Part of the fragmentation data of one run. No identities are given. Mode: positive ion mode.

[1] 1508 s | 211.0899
211.087:100 193.077:44 169.077:14 194.080:7 192.069:2 185.071:2 170.081:2

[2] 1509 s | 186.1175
84.960:100 101.951:24 116.972:13 117.979:12 97.991:10 136.046:9 102.970:9 127.977:8 118.944:8 116.002:7 100.935:7 101.979:6 100.024:6 118.035:6

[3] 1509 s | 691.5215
549.489:100 550.493:43 239.237:10 237.222:9 551.496:9 280.264:5 311.260:3

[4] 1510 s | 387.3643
71.086:100 219.178:50 85.101:44 192.958:35 210.968:24 228.980:19 136.932:16 311.189:11 69.069:11 99.117:9 86.106:9 229.983:7 220.182:6 375.166:6

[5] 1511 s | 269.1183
245.088:100 259.105:67 255.109:60 71.086:53 231.072:53 227.078:49 213.063:42 241.093:40 84.960:39 85.101:28 217.059:24 204.129:24 95.085:19 249.082:17

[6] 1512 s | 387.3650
71.086:100 219.177:47 85.101:39 192.958:19 136.933:13 99.117:11 311.189:11 57.071:11 210.969:11 228.978:10 385.294:9 86.105:9 361.283:8 69.070:8

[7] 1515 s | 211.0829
193.076:100 169.077:30 194.080:15 185.071:6 192.069:4 170.080:4 167.061:3

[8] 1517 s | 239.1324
71.085:100 84.959:63 85.101:53 239.132:48 215.095:40 233.106:32 121.033:28 217.094:23 177.042:21 196.141:19 191.060:18 159.031:18 205.073:18 102.019:17

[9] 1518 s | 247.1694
71.086:100 245.088:72 231.072:68 219.174:59 217.058:49 213.063:42 227.078:40 199.047:40 85.102:37 203.040:36 241.095:27 84.960:21 185.033:20 60.044:19

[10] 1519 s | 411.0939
311.192:100 192.957:79 228.979:70 389.239:64 71.086:53 371.229:51 95.085:50 409.356:49 313.205:48 341.239:47 295.195:45 371.163:41 85.100:37 251.182:36

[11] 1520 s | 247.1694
245.088:100 219.176:70 71.086:62 217.057:62 241.094:51 231.073:43 85.101:35 227.078:27 199.047:26 203.042:23 204.131:22 211.047:21 195.051:18 189.027:17

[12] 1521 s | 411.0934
411.094:100 192.959:33 71.086:31 228.980:24 341.237:22 311.189:20 393.173:19 331.218:19 210.968:16 313.212:15 67.054:14 359.250:13 272.020:12 85.100:11

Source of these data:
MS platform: maXis
This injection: run type: blank
Project: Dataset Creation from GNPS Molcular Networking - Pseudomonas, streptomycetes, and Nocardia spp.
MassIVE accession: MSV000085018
